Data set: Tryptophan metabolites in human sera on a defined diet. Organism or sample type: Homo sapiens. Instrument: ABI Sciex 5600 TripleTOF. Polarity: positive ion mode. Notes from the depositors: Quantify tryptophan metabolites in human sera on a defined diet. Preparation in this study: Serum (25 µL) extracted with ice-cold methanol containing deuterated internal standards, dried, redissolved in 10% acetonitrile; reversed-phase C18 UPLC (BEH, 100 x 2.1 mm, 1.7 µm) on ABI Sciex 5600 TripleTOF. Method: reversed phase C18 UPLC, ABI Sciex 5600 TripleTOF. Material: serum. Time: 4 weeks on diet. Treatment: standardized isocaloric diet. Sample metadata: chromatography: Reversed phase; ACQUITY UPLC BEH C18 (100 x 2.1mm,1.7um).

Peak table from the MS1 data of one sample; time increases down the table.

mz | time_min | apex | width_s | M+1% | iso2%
230.170 | 11.23 | 1.7e2 | 14 | - | -
85.947 | 11.23 | 8.8e1 | 16 | - | -
242.311 | 11.27 | 7.1e2 | 9 | - | -
389.297 | 11.27 | 5.5e2 | 25 | - | -
235.158 | 11.27 | 4.8e2 | 9 | - | -
384.342 | 11.27 | 1.6e2 | 37 | - | -
342.316 | 11.27 | 1.6e2 | 37 | - | -
74.065 | 11.27 | 6.2e1 | 25 | - | -
209.139 | 11.31 | 2.3e2 | 28 | - | -
407.337 | 11.35 | 6.6e2 | 18 | - | -
221.177 | 11.35 | 5.7e2 | 14 | - | -
149.038 | 11.35 | 5.5e2 | 37 | - | -
269.205 | 11.35 | 1.6e2 | 21 | - | -
348.256 | 11.42 | 5.2e2 | 23 | - | -
326.271 | 11.42 | 3.8e2 | 28 | - | -
288.188 | 11.42 | 1.4e2 | 30 | - | -
107.094 | 11.42 | 9.6e1 | 11 | - | -
198.172 | 11.46 | 2.5e2 | 16 | - | -
384.283 | 11.46 | 2.3e2 | 9 | - | -
428.373 | 11.46 | 1.4e2 | 23 | - | -
309.203 | 11.50 | 3.4e2 | 39 | - | -
284.217 | 11.50 | 2.2e2 | 16 | - | -
298.298 | 11.50 | 1.5e2 | 25 | - | -
465.502 | 11.50 | 1.3e2 | 30 | - | -
427.284 | 11.54 | 3.9e2 | 14 | - | -
416.263 | 11.54 | 3.9e2 | 12 | - | -
387.282 | 11.54 | 2.9e2 | 16 | - | -
340.213 | 11.54 | 1.9e2 | 11 | - | -
366.183 | 11.54 | 1.5e2 | 25 | - | -
287.218 | 11.54 | 1.5e2 | 28 | - | -
411.345 | 11.54 | 1.0e2 | 18 | - | -
367.219 | 11.54 | 8.3e1 | 28 | - | -
314.183 | 11.54 | 6.5e1 | 18 | - | -
279.265 | 11.58 | 5.8e2 | 25 | - | -
413.316 | 11.58 | 3.2e2 | 23 | - | -
473.334 | 11.58 | 2.2e2 | 9 | - | -
453.303 | 11.58 | 2.0e2 | 11 | - | -
261.176 | 11.58 | 1.9e2 | 53 | - | -
261.251 | 11.58 | 1.5e2 | 21 | - | -
339.301 | 11.58 | 1.4e2 | 21 | - | -
432.363 | 11.62 | 6.7e2 | 9 | - | -
450.377 | 11.62 | 6.1e2 | 7 | - | -
451.371 | 11.62 | 4.9e2 | 14 | - | -
223.156 | 11.62 | 1.1e2 | 67 | - | -
366.269 | 11.65 | 4.8e2 | 14 | - | -
427.211 | 11.65 | 3.7e2 | 11 | - | -
393.339 | 11.65 | 3.1e2 | 25 | - | -
255.239 | 11.65 | 2.9e2 | 14 | - | -
477.362 | 11.65 | 2.9e2 | 21 | - | -
367.262 | 11.65 | 2.6e2 | 23 | - | -
433.328 | 11.65 | 2.3e2 | 25 | - | -
323.222 | 11.65 | 2.2e2 | 23 | - | -
281.203 | 11.65 | 2.1e2 | 11 | - | -
383.289 | 11.65 | 1.2e2 | 16 | - | -
489.363 | 11.65 | 1.1e2 | 16 | - | -
129.065 | 11.65 | 5.0e1 | 11 | - | -
175.166 | 11.69 | 7.4e2 | 11 | 18 | -
353.292 | 11.69 | 3.9e2 | 16 | - | -
401.300 | 11.69 | 3.7e2 | 14 | - | -
371.358 | 11.69 | 1.9e2 | 25 | - | -
266.203 | 11.73 | 7.3e2 | 11 | - | -
251.153 | 11.73 | 6.0e2 | 11 | - | -
212.191 | 11.73 | 5.3e2 | 21 | - | -
237.175 | 11.73 | 5.0e2 | 11 | - | -
333.266 | 11.73 | 4.1e2 | 14 | - | -
244.218 | 11.73 | 3.7e2 | 9 | - | -
255.188 | 11.73 | 2.8e2 | 16 | - | -
351.276 | 11.73 | 1.8e2 | 14 | - | -
400.303 | 11.73 | 1.4e2 | 14 | - | -
381.326 | 11.73 | 9.8e1 | 23 | - | -
437.273 | 11.73 | 9.1e1 | 18 | - | -
209.139 | 11.73 | 7.8e1 | 39 | - | -
403.140 | 11.73 | 6.9e1 | 14 | - | -
278.279 | 11.77 | 6.0e2 | 9 | - | -
410.279 | 11.77 | 5.9e2 | 14 | - | -
343.252 | 11.77 | 5.3e2 | 25 | - | -
335.221 | 11.77 | 2.7e2 | 11 | - | -
301.114 | 11.77 | 1.1e2 | 16 | - | -
194.136 | 11.81 | 5.7e2 | 11 | - | -
235.195 | 11.81 | 4.3e2 | 16 | - | -
496.399 | 11.81 | 2.8e2 | 11 | - | -
475.347 | 11.81 | 2.7e2 | 11 | - | -
329.234 | 11.81 | 2.4e2 | 30 | - | -
453.269 | 11.81 | 1.6e2 | 23 | - | -
330.302 | 11.85 | 7.7e2 | 18 | 30 | -
285.097 | 11.85 | 7.5e2 | 7 | - | -
195.090 | 11.85 | 2.8e2 | 9 | - | -
499.312 | 11.85 | 2.7e2 | 16 | - | -
295.185 | 11.85 | 1.8e2 | 44 | - | -
295.279 | 11.88 | 2.9e2 | 7 | - | -
274.119 | 11.88 | 2.5e2 | 9 | - | -
265.210 | 11.88 | 1.9e2 | 18 | - | -
267.188 | 11.88 | 1.7e2 | 25 | - | -
387.307 | 11.92 | 3.9e2 | 9 | - | -
253.208 | 11.92 | 2.7e2 | 23 | - | -
333.206 | 11.92 | 2.3e2 | 23 | - | -
139.125 | 11.92 | 2.2e2 | 39 | - | -
222.209 | 11.92 | 2.2e2 | 11 | - | -
220.203 | 11.92 | 1.3e2 | 34 | - | -
210.133 | 11.92 | 1.1e2 | 28 | - | -
205.179 | 11.96 | 1.6e2 | 11 | - | -
433.306 | 11.96 | 1.4e2 | 14 | - | -
209.175 | 11.96 | 1.4e2 | 14 | - | -
309.243 | 11.96 | 1.2e2 | 18 | - | -
327.117 | 11.96 | 1.1e2 | 60 | - | -
254.203 | 11.96 | 1.1e2 | 9 | - | -
242.238 | 12.00 | 6.4e2 | 14 | - | -
240.221 | 12.00 | 5.6e2 | 14 | - | -
251.152 | 12.00 | 5.2e2 | 18 | - | -
300.179 | 12.00 | 3.1e2 | 41 | - | -
268.134 | 12.00 | 9.5e1 | 23 | - | -
85.947 | 12.00 | 6.5e1 | 37 | - | -
416.285 | 12.04 | 7.6e2 | 9 | - | -
278.280 | 12.04 | 7.5e2 | 11 | - | -
343.324 | 12.04 | 3.7e2 | 9 | - | -
126.973 | 12.04 | 3.4e2 | 39 | - | -
351.273 | 12.04 | 3.1e2 | 14 | - | -
173.096 | 12.04 | 2.9e2 | 97 | - | -
136.074 | 12.04 | 2.6e2 | 74 | - | -
309.204 | 12.04 | 2.6e2 | 30 | - | -
151.125 | 12.04 | 2.3e2 | 11 | - | -
237.170 | 12.04 | 2.0e2 | 21 | - | -
117.969 | 12.04 | 2.0e2 | 41 | - | -
187.080 | 12.04 | 2.0e2 | 18 | - | -
143.972 | 12.04 | 2.0e2 | 69 | - | -
102.099 | 12.04 | 1.5e2 | 28 | - | -
123.065 | 12.04 | 1.5e2 | 16 | - | -
395.377 | 12.04 | 1.3e2 | 44 | - | -
170.135 | 12.04 | 1.3e2 | 23 | - | -
147.131 | 12.04 | 9.7e1 | 18 | - | -
183.155 | 12.04 | 9.0e1 | 11 | - | -
103.964 | 12.04 | 8.1e1 | 28 | - | -
297.202 | 12.08 | 3.2e2 | 30 | - | -
362.273 | 12.08 | 2.9e2 | 7 | - | -
323.223 | 12.08 | 2.3e2 | 11 | - | -
95.092 | 12.08 | 1.8e2 | 16 | - | -
384.343 | 12.08 | 1.1e2 | 18 | - | -
256.256 | 12.08 | 8.7e1 | 23 | - | -
470.344 | 12.11 | 7.1e2 | 11 | - | -
236.190 | 12.11 | 6.8e2 | 32 | - | -
124.976 | 12.11 | 5.3e2 | 41 | - | -
121.112 | 12.11 | 4.9e2 | 14 | - | -
347.221 | 12.11 | 4.3e2 | 9 | - | -
481.299 | 12.11 | 4.3e2 | 14 | - | -
171.118 | 12.11 | 3.9e2 | 12 | - | -
193.142 | 12.11 | 3.1e2 | 23 | - | -
241.278 | 12.11 | 2.9e2 | 16 | - | -
145.943 | 12.11 | 2.9e2 | 21 | - | -
330.242 | 12.11 | 2.7e2 | 23 | - | -
249.141 | 12.11 | 2.3e2 | 23 | - | -
423.288 | 12.11 | 2.1e2 | 18 | - | -
191.126 | 12.11 | 2.0e2 | 23 | - | -
242.311 | 12.11 | 2.0e2 | 14 | - | -
184.094 | 12.11 | 1.9e2 | 12 | - | -
299.226 | 12.11 | 1.7e2 | 14 | - | -
123.092 | 12.11 | 1.6e2 | 46 | - | -
123.127 | 12.11 | 1.5e2 | 23 | - | -
363.220 | 12.11 | 1.5e2 | 28 | - | -
320.261 | 12.11 | 1.2e2 | 18 | - | -
53.847 | 12.11 | 1.1e2 | 60 | - | -
129.065 | 12.11 | 9.9e1 | 23 | - | -
181.140 | 12.11 | 9.4e1 | 28 | - | -
441.303 | 12.15 | 6.3e2 | 14 | - | -
221.177 | 12.15 | 6.1e2 | 18 | - | -
275.216 | 12.15 | 5.9e2 | 9 | - | -
239.190 | 12.15 | 5.0e2 | 14 | - | -
365.323 | 12.15 | 4.6e2 | 14 | - | -
61.043 | 12.15 | 2.6e2 | 108 | - | -
222.173 | 12.15 | 2.1e2 | 25 | - | -
311.183 | 12.15 | 1.7e2 | 41 | - | -
281.253 | 12.19 | 7.0e2 | 9 | - | -
235.158 | 12.19 | 2.7e2 | 14 | - | -
252.187 | 12.19 | 1.5e2 | 14 | - | -
99.977 | 12.19 | 1.5e2 | 37 | - | -
283.223 | 12.23 | 2.9e2 | 14 | - | -
241.134 | 12.23 | 2.4e2 | 23 | - | -
223.120 | 12.23 | 2.0e2 | 16 | - | -
249.174 | 12.23 | 1.5e2 | 37 | - | -
221.139 | 12.23 | 9.9e1 | 28 | - | -
84.051 | 12.23 | 8.4e1 | 34 | - | -
367.255 | 12.27 | 5.5e2 | 16 | - | -
197.137 | 12.27 | 2.7e2 | 18 | - | -
140.082 | 12.27 | 1.7e2 | 28 | - | -
278.243 | 12.27 | 1.6e2 | 14 | - | -
257.100 | 12.31 | 7.3e2 | 16 | - | -
418.307 | 12.31 | 3.7e2 | 14 | - | -
381.329 | 12.31 | 3.6e2 | 16 | - | -
69.998 | 12.31 | 2.6e2 | 87 | - | -
396.320 | 12.31 | 2.2e2 | 18 | - | -
381.235 | 12.31 | 1.5e2 | 14 | - | -
371.145 | 12.31 | 1.3e2 | 39 | - | -
90.514 | 12.34 | 2.1e2 | 41 | - | -
357.269 | 12.38 | 6.8e2 | 11 | - | -
325.200 | 12.38 | 6.2e2 | 23 | - | -
491.377 | 12.38 | 3.9e2 | 14 | - | -
351.297 | 12.38 | 3.1e2 | 23 | - | -
395.215 | 12.38 | 2.8e2 | 23 | - | -
364.253 | 12.38 | 2.6e2 | 32 | - | -
365.238 | 12.38 | 2.6e2 | 16 | - | -
398.273 | 12.38 | 2.1e2 | 21 | - | -
478.352 | 12.38 | 1.8e2 | 30 | - | -
382.336 | 12.38 | 1.7e2 | 28 | - | -
448.317 | 12.38 | 1.7e2 | 18 | - | -
355.153 | 12.38 | 1.2e2 | 16 | - | -
186.168 | 12.38 | 1.2e2 | 11 | - | -
70.996 | 12.38 | 9.3e1 | 41 | - | -
271.147 | 12.38 | 7.7e1 | 28 | - | -
81.075 | 12.38 | 7.4e1 | 71 | - | -
129.080 | 12.38 | 7.2e1 | 37 | - | -
253.170 | 12.42 | 5.9e2 | 14 | - | -
226.205 | 12.42 | 5.6e2 | 16 | - | -
235.194 | 12.42 | 5.6e2 | 16 | - | -
266.205 | 12.42 | 3.4e2 | 11 | - | -
215.147 | 12.42 | 3.3e2 | 11 | - | -
242.310 | 12.42 | 3.1e2 | 7 | - | -
179.125 | 12.42 | 2.0e2 | 69 | - | -
239.263 | 12.42 | 1.5e2 | 25 | - | -
234.118 | 12.42 | 1.5e2 | 25 | - | -
163.127 | 12.42 | 1.1e2 | 14 | - | -
266.240 | 12.46 | 3.6e2 | 16 | - | -
401.299 | 12.46 | 3.6e2 | 12 | - | -
284.254 | 12.46 | 3.2e2 | 12 | - | -
337.238 | 12.46 | 2.3e2 | 41 | - | -
219.160 | 12.46 | 2.3e2 | 32 | - | -
313.180 | 12.46 | 2.3e2 | 55 | - | -
237.210 | 12.54 | 7.5e2 | 18 | - | -
207.195 | 12.54 | 7.0e2 | 14 | - | -
363.305 | 12.54 | 4.6e2 | 9 | - | -
189.183 | 12.54 | 3.7e2 | 9 | - | -
306.242 | 12.54 | 3.1e2 | 18 | - | -
123.127 | 12.54 | 2.3e2 | 14 | - | -
207.159 | 12.54 | 1.3e2 | 48 | - | -
183.155 | 12.54 | 1.2e2 | 23 | - | -
347.221 | 12.57 | 5.3e2 | 11 | - | -
478.255 | 12.57 | 4.7e2 | 7 | - | -
201.185 | 12.57 | 4.6e2 | 14 | - | -
251.264 | 12.57 | 3.7e2 | 34 | - | -
223.192 | 12.57 | 3.5e2 | 30 | - | -
380.321 | 12.57 | 1.9e2 | 37 | - | -
455.319 | 12.57 | 1.7e2 | 14 | - | -
251.191 | 12.57 | 1.5e2 | 9 | - | -
368.284 | 12.61 | 4.9e2 | 18 | - | -
80.055 | 12.61 | 4.6e2 | 62 | - | -
281.205 | 12.61 | 4.4e2 | 18 | - | -
220.202 | 12.61 | 3.7e2 | 28 | - | -
269.277 | 12.61 | 3.2e2 | 28 | - | -
147.130 | 12.61 | 1.8e2 | 18 | - | -
84.003 | 12.61 | 1.8e2 | 115 | - | -
307.224 | 12.61 | 1.7e2 | 25 | - | -
307.189 | 12.61 | 1.2e2 | 18 | - | -
397.353 | 12.61 | 1.1e2 | 18 | - | -
233.252 | 12.61 | 1.0e2 | 25 | - | -
491.361 | 12.69 | 5.6e2 | 16 | - | -
124.098 | 12.69 | 5.4e2 | 64 | - | -
98.969 | 12.69 | 5.0e2 | 32 | - | -
449.391 | 12.69 | 4.8e2 | 18 | - | -
469.340 | 12.69 | 3.8e2 | 28 | - | -
225.173 | 12.69 | 2.5e2 | 21 | - | -
315.253 | 12.69 | 1.6e2 | 23 | - | -
237.136 | 12.69 | 9.9e1 | 32 | - | -
364.326 | 12.73 | 7.3e2 | 21 | - | -
309.240 | 12.73 | 6.7e2 | 9 | - | -
479.360 | 12.73 | 6.0e2 | 11 | - | -
278.208 | 12.73 | 5.1e2 | 12 | - | -
97.961 | 12.73 | 4.6e2 | 11 | - | -
108.090 | 12.73 | 4.5e2 | 32 | - | -
184.092 | 12.73 | 4.4e2 | 48 | - | -
295.272 | 12.73 | 4.2e2 | 7 | - | -
369.281 | 12.73 | 3.5e2 | 18 | - | -
130.062 | 12.73 | 3.1e2 | 28 | - | -
330.302 | 12.73 | 2.8e2 | 16 | - | -
185.134 | 12.73 | 2.7e2 | 11 | - | -
188.074 | 12.73 | 2.1e2 | 23 | - | -
386.370 | 12.73 | 1.8e2 | 14 | - | -
418.301 | 12.77 | 7.8e2 | 14 | - | -
157.100 | 12.77 | 3.6e2 | 14 | - | -
55.011 | 12.77 | 2.9e2 | 117 | - | -
181.142 | 12.80 | 3.1e2 | 18 | - | -
265.208 | 12.80 | 2.3e2 | 41 | - | -
363.221 | 12.80 | 2.2e2 | 14 | - | -
94.073 | 12.80 | 1.3e2 | 23 | - | -
210.134 | 12.80 | 1.1e2 | 25 | - | -
478.347 | 12.84 | 4.0e2 | 21 | - | -
357.344 | 12.84 | 3.8e2 | 23 | - | -
305.194 | 12.88 | 5.2e2 | 92 | - | -
239.117 | 12.88 | 3.5e2 | 21 | - | -
213.170 | 12.88 | 3.2e2 | 25 | - | -
439.378 | 12.88 | 2.5e2 | 11 | - | -
263.191 | 12.88 | 1.9e2 | 25 | - | -
167.123 | 12.88 | 1.8e2 | 23 | - | -
271.219 | 12.88 | 1.7e2 | 34 | - | -
169.103 | 12.88 | 1.6e2 | 39 | - | -
187.081 | 12.88 | 1.0e2 | 25 | - | -
399.818 | 12.92 | 5.4e2 | 14 | - | -
53.016 | 12.92 | 4.6e2 | 103 | - | -
489.377 | 12.92 | 3.9e2 | 18 | - | -
350.333 | 12.92 | 3.6e2 | 21 | - | -
351.325 | 12.92 | 3.6e2 | 32 | 31 | -
419.366 | 12.92 | 2.9e2 | 14 | - | -
456.409 | 12.92 | 2.9e2 | 16 | - | -
439.312 | 12.92 | 2.8e2 | 21 | - | -
337.206 | 12.92 | 2.4e2 | 76 | - | -
222.172 | 12.92 | 1.8e2 | 9 | - | -
307.186 | 12.92 | 1.6e2 | 18 | - | -
147.130 | 12.92 | 1.4e2 | 18 | - | -
317.210 | 12.92 | 1.3e2 | 16 | - | -
326.271 | 12.92 | 9.4e1 | 16 | - | -
323.185 | 12.92 | 9.4e1 | 23 | - | -
217.128 | 12.96 | 5.7e2 | 30 | - | -
249.214 | 12.96 | 3.5e2 | 16 | - | -
378.307 | 12.96 | 3.5e2 | 16 | - | -
149.107 | 12.96 | 3.3e2 | 9 | - | -
100.964 | 12.96 | 2.8e2 | 30 | - | -
199.116 | 12.96 | 2.3e2 | 69 | - | -
365.274 | 12.96 | 1.7e2 | 41 | - | -
344.284 | 13.00 | 7.6e2 | 21 | - | -
343.326 | 13.00 | 7.6e2 | 64 | 17 | -
329.269 | 13.00 | 6.4e2 | 11 | - | -
163.127 | 13.00 | 3.9e2 | 18 | - | -
200.185 | 13.00 | 3.7e2 | 37 | - | -
153.142 | 13.00 | 3.1e2 | 25 | - | -
135.129 | 13.00 | 2.5e2 | 23 | - | -
191.199 | 13.00 | 2.0e2 | 18 | - | -
351.220 | 13.00 | 1.5e2 | 28 | - | -
165.143 | 13.00 | 1.2e2 | 21 | - | -
203.200 | 13.03 | 6.4e2 | 7 | - | -
429.359 | 13.03 | 6.1e2 | 14 | 39 | -
227.189 | 13.03 | 5.2e2 | 11 | - | -
195.158 | 13.03 | 5.0e2 | 21 | - | -
296.256 | 13.03 | 3.6e2 | 9 | - | -
425.266 | 13.03 | 2.4e2 | 12 | - | -
333.244 | 13.03 | 1.6e2 | 28 | - | -
327.116 | 13.03 | 1.1e2 | 18 | - | -
352.287 | 13.07 | 7.9e2 | 18 | - | -
459.344 | 13.07 | 6.2e2 | 9 | - | -
250.245 | 13.07 | 4.0e2 | 9 | - | -
419.369 | 13.07 | 2.5e2 | 12 | - | -
394.301 | 13.07 | 1.1e2 | 23 | - | -
291.189 | 13.11 | 6.2e2 | 12 | - | -
251.228 | 13.11 | 3.5e2 | 34 | - | -
269.204 | 13.11 | 2.7e2 | 44 | - | -
343.828 | 13.11 | 2.6e2 | 74 | - | -
359.368 | 13.11 | 2.3e2 | 18 | - | -
273.200 | 13.11 | 2.3e2 | 9 | - | -
351.258 | 13.11 | 2.3e2 | 41 | - | -
215.149 | 13.11 | 1.6e2 | 28 | - | -
220.136 | 13.11 | 1.5e2 | 44 | - | -
383.412 | 13.11 | 1.3e2 | 18 | - | -
307.189 | 13.11 | 1.2e2 | 14 | - | -
249.210 | 13.15 | 7.6e2 | 16 | - | -
447.329 | 13.15 | 7.3e2 | 21 | - | -
353.235 | 13.15 | 3.4e2 | 14 | - | -
243.237 | 13.15 | 3.2e2 | 32 | - | -
227.225 | 13.15 | 3.2e2 | 28 | - | -
436.335 | 13.15 | 2.7e2 | 18 | - | -
488.883 | 13.15 | 1.8e2 | 18 | - | -
355.153 | 13.15 | 1.4e2 | 18 | - | -
301.176 | 13.15 | 1.3e2 | 28 | - | -
409.268 | 13.15 | 1.2e2 | 16 | - | -
123.091 | 13.15 | 1.2e2 | 16 | - | -
421.270 | 13.19 | 5.5e2 | 12 | - | -
285.237 | 13.19 | 3.3e2 | 23 | - | -
329.306 | 13.19 | 2.9e2 | 9 | - | -
237.209 | 13.19 | 2.7e2 | 14 | - | -
111.126 | 13.19 | 2.6e2 | 7 | - | -
313.180 | 13.19 | 2.0e2 | 34 | - | -
123.110 | 13.19 | 1.8e2 | 23 | - | -
325.237 | 13.23 | 7.0e2 | 16 | - | -
359.267 | 13.23 | 6.7e2 | 16 | - | -
357.344 | 13.23 | 6.7e2 | 39 | 43 | -
362.309 | 13.23 | 6.4e2 | 16 | - | -
356.336 | 13.23 | 4.7e2 | 46 | 28 | -
430.432 | 13.23 | 4.5e2 | 16 | - | -
398.810 | 13.23 | 4.5e2 | 55 | - | -
309.240 | 13.23 | 4.2e2 | 28 | - | -
322.311 | 13.23 | 3.7e2 | 18 | - | -
136.125 | 13.23 | 2.7e2 | 74 | - | -
291.228 | 13.23 | 2.6e2 | 18 | - | -
350.336 | 13.23 | 2.6e2 | 28 | - | -
150.143 | 13.23 | 2.5e2 | 30 | - | -
69.049 | 13.23 | 2.4e2 | 113 | - | -
255.224 | 13.23 | 2.2e2 | 23 | - | -
165.107 | 13.23 | 2.2e2 | 57 | - | -
199.189 | 13.23 | 2.2e2 | 18 | - | -
363.224 | 13.23 | 1.8e2 | 34 | - | -
277.210 | 13.23 | 1.8e2 | 34 | - | -
410.813 | 13.23 | 1.8e2 | 30 | - | -
404.330 | 13.23 | 1.6e2 | 14 | - | -
225.209 | 13.23 | 1.6e2 | 14 | - | -
391.825 | 13.23 | 1.5e2 | 34 | - | -
478.387 | 13.30 | 7.0e2 | 60 | - | -
414.319 | 13.30 | 7.0e2 | 37 | - | -
67.033 | 13.30 | 6.3e2 | 41 | - | -
149.074 | 13.30 | 5.5e2 | 14 | - | -
312.289 | 13.30 | 5.2e2 | 16 | - | -
108.090 | 13.30 | 4.4e2 | 21 | - | -
125.106 | 13.30 | 4.2e2 | 16 | - | -
114.101 | 13.30 | 3.0e2 | 113 | - | -
355.304 | 13.30 | 2.9e2 | 16 | - | -
443.379 | 13.30 | 2.6e2 | 21 | - | -
